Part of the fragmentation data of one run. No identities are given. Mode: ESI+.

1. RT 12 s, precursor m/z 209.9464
No.,m/z (Th),I
1,192.1022,30
2,183.9677,23
3,151.0394,60
4,149.0599,999
5,146.0300,74
6,142.0355,29
7,105.0337,574
8,90.9767,36
9,87.0442,58
10,84.9599,38
11,82.0266,84
12,80.9481,93
13,64.0163,83
14,60.0813,21

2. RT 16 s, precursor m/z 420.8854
No.,m/z (Th),I
1,306.7656,90
2,248.8073,47
3,191.0769,395
4,191.0405,408
5,187.9570,46
6,185.9599,199
7,177.0249,26
8,169.9859,123
9,164.9302,34
10,135.0030,70
11,98.9191,31
12,96.9219,90
13,82.9451,183
14,80.9481,999

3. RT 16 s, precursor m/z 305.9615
No.,m/z (Th),I
1,248.8069,27
2,192.0801,33
3,191.0768,971
4,191.0405,666
5,185.9601,25
6,173.0300,40
7,169.9860,40
8,158.9966,53
9,135.0030,26
10,134.0191,76
11,132.9874,32
12,96.9220,34
13,82.9451,76
14,80.9481,999

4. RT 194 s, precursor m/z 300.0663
No.,m/z (Th),I
1,279.0539,128
2,277.0585,618
3,261.0425,999
4,259.0857,121
5,259.0479,544
6,243.0319,133
7,189.0058,430
8,174.9901,244
9,170.9953,191
10,151.9767,240
11,129.9714,178
12,90.9479,181
13,72.9375,156
14,55.9350,188

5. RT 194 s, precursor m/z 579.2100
No.,m/z (Th),I
1,334.0664,144
2,333.0632,999
3,270.1396,65
4,269.1363,472

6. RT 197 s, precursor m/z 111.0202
No.,m/z (Th),I
1,106.0042,47
2,105.0034,125
3,100.0245,91
4,98.0074,193
5,97.0097,467
6,89.0021,454
7,88.0044,999
8,87.0042,48
9,86.9929,90
10,83.0607,27
11,82.0140,34
12,70.9583,31
13,69.0451,37
14,68.9826,46

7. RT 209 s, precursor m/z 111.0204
No.,m/z (Th),I
1,105.0034,60
2,100.0244,39
3,98.9615,21
4,98.0074,160
5,97.0097,420
6,89.0021,338
7,88.0044,999
8,87.0043,47
9,86.9929,34
10,78.9992,23

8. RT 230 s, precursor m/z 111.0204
No.,m/z (Th),I
1,106.0149,23
2,105.0034,47
3,100.0245,30
4,98.9615,27
5,98.0074,182
6,97.0097,467
7,89.0021,458
8,88.0044,999
9,87.0042,76
10,86.9928,33
11,78.9992,31

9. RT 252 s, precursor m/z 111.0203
No.,m/z (Th),I
1,106.0151,23
2,105.0035,57
3,100.0245,36
4,98.0074,223
5,97.0097,392
6,89.0021,442
7,88.0044,999
8,87.0042,118
9,86.9929,29
10,78.9992,22

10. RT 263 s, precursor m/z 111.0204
No.,m/z (Th),I
1,105.0034,40
2,100.0245,44
3,98.9615,23
4,98.0074,163
5,97.0097,406
6,89.0021,445
7,88.0044,999
8,87.0043,110
9,86.9930,23
10,69.0451,21

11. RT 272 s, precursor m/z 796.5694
No.,m/z (Th),I
1,422.3211,49
2,421.3178,185
3,394.2701,21
4,378.2654,23
5,377.2632,215
6,376.2599,999
7,293.1858,21

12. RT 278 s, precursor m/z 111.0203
No.,m/z (Th),I
1,105.0035,46
2,100.0244,37
3,98.0074,153
4,97.0097,339
5,89.0021,414
6,88.0044,999
7,87.0042,106
8,86.9929,28
9,78.9992,27
10,77.9991,21
11,69.0451,27

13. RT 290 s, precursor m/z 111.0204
No.,m/z (Th),I
1,105.0035,42
2,100.0245,41
3,98.0075,180
4,97.0097,424
5,89.0022,437
6,88.0044,999
7,87.0042,124
8,86.9930,30
9,83.0606,24
10,77.9991,20
11,69.0451,46

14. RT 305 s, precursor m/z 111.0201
No.,m/z (Th),I
1,105.0036,46
2,100.0243,23
3,98.9615,30
4,98.0074,173
5,97.0097,423
6,89.0021,388
7,88.0044,999
8,87.0042,172
9,79.9968,21
10,78.9991,28
11,77.9991,25
12,69.0452,29

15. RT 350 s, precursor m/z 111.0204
No.,m/z (Th),I
1,105.0035,42
2,98.9615,26
3,98.0074,138
4,97.0097,423
5,89.0021,430
6,88.0044,999
7,87.0042,177
8,83.0606,21
9,78.9992,26
10,77.9990,27
11,70.0656,27
12,69.0451,41
13,58.0656,23

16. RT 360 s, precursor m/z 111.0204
No.,m/z (Th),I
1,98.9617,28
2,98.0075,161
3,97.0097,546
4,89.0022,497
5,88.0045,999
6,87.0042,157
7,83.0606,21
8,77.9990,23
9,70.0655,27
10,69.0452,44
11,58.0657,42

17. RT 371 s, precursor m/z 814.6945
No.,m/z (Th),I
1,186.0781,20
2,185.0769,102
3,184.0735,999
4,125.0000,58
5,89.0599,29
6,86.0966,131
7,60.0813,21

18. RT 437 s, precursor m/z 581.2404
No.,m/z (Th),I
1,501.2499,82
2,299.1398,369
3,297.1244,208
4,295.1071,335
5,284.1111,146
6,283.1081,999
7,259.2077,83
8,253.0973,320
9,241.0973,668
10,229.0969,83
11,226.0737,101
12,193.7675,81
13,108.8709,76
14,79.0243,72

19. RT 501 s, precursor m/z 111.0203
No.,m/z (Th),I
1,105.0034,159
2,101.0253,38
3,100.0244,114
4,98.0073,130
5,97.0097,393
6,96.0094,59
7,89.0021,350
8,88.0044,999
9,87.0042,473
10,86.9929,88
11,82.0140,37
12,77.9991,66
13,69.0451,37
14,68.9825,42

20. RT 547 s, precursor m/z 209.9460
No.,m/z (Th),I
1,203.9388,20
2,193.9305,23
3,192.1020,24
4,187.9169,33
5,185.9279,45
6,151.0393,38
7,149.0600,999
8,131.9741,24
9,130.9669,23
10,113.9638,28
11,105.0337,550
12,87.0442,41
13,64.0163,31

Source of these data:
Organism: Mus musculus
Instrument: Q Exactive
Material: serum
Method: C18 positive mode DDA Q Exactive
Dataset: Maternal Infant Mouse Antibiotics
